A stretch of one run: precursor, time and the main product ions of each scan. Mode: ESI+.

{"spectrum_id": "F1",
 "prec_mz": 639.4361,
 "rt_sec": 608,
 "Mz": [639.4365, 447.2970, 505.3346, 389.2532, 621.4203, 424.2762, 419.2633, 117.0976, 563.3771, 453.2951],
 "int": [1.000, 0.118, 0.092, 0.082, 0.077, 0.073, 0.072, 0.071, 0.069, 0.063]}

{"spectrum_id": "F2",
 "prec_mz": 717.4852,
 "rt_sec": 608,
 "Mz": [717.4858, 447.2951, 117.0972, 505.3372, 389.2556, 563.3775, 621.4175, 679.4620, 409.2711, 175.1378],
 "int": [1.000, 0.100, 0.084, 0.078, 0.074, 0.070, 0.066, 0.065, 0.063, 0.055]}

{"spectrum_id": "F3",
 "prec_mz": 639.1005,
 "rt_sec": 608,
 "Mz": [639.1010, 447.2952, 389.2549, 117.0967, 505.3363, 621.4198, 563.3796, 419.2640, 424.2752, 477.3036],
 "int": [1.000, 0.070, 0.063, 0.056, 0.056, 0.055, 0.051, 0.045, 0.039, 0.035]}

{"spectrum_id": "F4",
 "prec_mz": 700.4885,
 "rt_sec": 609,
 "Mz": [697.4664, 117.0972, 697.1324, 697.7994, 175.1376, 447.2943, 505.3368, 621.4197, 679.4583, 563.3776],
 "int": [1.000, 0.750, 0.685, 0.680, 0.615, 0.578, 0.538, 0.508, 0.469, 0.462]}

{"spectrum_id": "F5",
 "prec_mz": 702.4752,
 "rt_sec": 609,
 "Mz": [702.4755, 699.9741, 699.7245, 117.0975, 699.4734, 447.2944, 505.3336, 389.2539, 175.1384, 679.4626],
 "int": [1.000, 0.074, 0.071, 0.066, 0.065, 0.058, 0.053, 0.050, 0.048, 0.047]}

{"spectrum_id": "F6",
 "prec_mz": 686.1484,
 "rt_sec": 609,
 "Mz": [683.1290, 683.4597, 682.7927, 117.0975, 175.1382, 447.2953, 563.3798, 679.4610, 683.7935, 682.9514],
 "int": [1.000, 0.910, 0.907, 0.611, 0.483, 0.461, 0.416, 0.409, 0.352, 0.347]}

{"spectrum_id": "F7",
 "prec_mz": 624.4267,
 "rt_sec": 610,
 "Mz": [624.4257, 447.2958, 621.4223, 505.3367, 433.2797, 389.2518, 117.0971, 431.2824, 563.3795, 402.2632],
 "int": [1.000, 0.058, 0.058, 0.054, 0.048, 0.046, 0.045, 0.045, 0.043, 0.041]}

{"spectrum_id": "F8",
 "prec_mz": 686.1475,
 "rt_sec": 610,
 "Mz": [683.1276, 117.0975, 682.7914, 683.4604, 621.4199, 447.2949, 175.1385, 505.3370, 389.2535, 563.3763],
 "int": [1.000, 0.833, 0.709, 0.597, 0.590, 0.582, 0.565, 0.485, 0.451, 0.416]}

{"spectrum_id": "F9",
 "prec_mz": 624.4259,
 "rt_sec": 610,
 "Mz": [624.4253, 447.2931, 389.2544, 433.2800, 505.3369, 117.0977, 563.3762, 489.3254, 621.4152, 460.3038],
 "int": [1.000, 0.065, 0.054, 0.053, 0.050, 0.045, 0.042, 0.041, 0.040, 0.037]}

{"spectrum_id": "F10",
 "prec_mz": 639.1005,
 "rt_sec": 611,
 "Mz": [639.1008, 505.3356, 447.2965, 389.2551, 117.0978, 563.3769, 621.4219, 477.3045, 453.2976, 419.2654],
 "int": [1.000, 0.070, 0.067, 0.060, 0.055, 0.052, 0.051, 0.044, 0.041, 0.038]}

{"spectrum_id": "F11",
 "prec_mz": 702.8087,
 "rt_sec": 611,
 "Mz": [702.8085, 699.7244, 699.9717, 117.0973, 447.2952, 505.3346, 389.2532, 563.3791, 621.4206, 699.4727],
 "int": [1.000, 0.128, 0.113, 0.099, 0.096, 0.088, 0.087, 0.085, 0.081, 0.075]}

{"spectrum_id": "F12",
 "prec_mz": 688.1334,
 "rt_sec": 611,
 "Mz": [688.1344, 447.2941, 117.0970, 505.3352, 621.4182, 679.4605, 389.2529, 175.1388, 410.2625, 563.3774],
 "int": [1.000, 0.093, 0.089, 0.077, 0.076, 0.070, 0.068, 0.067, 0.063, 0.063]}

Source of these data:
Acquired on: impact
Study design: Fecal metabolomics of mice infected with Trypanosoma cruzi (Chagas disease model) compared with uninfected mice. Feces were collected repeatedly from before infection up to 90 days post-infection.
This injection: method: LC-MS C18 positive ESI, maXis Impact; run type: pooled QC
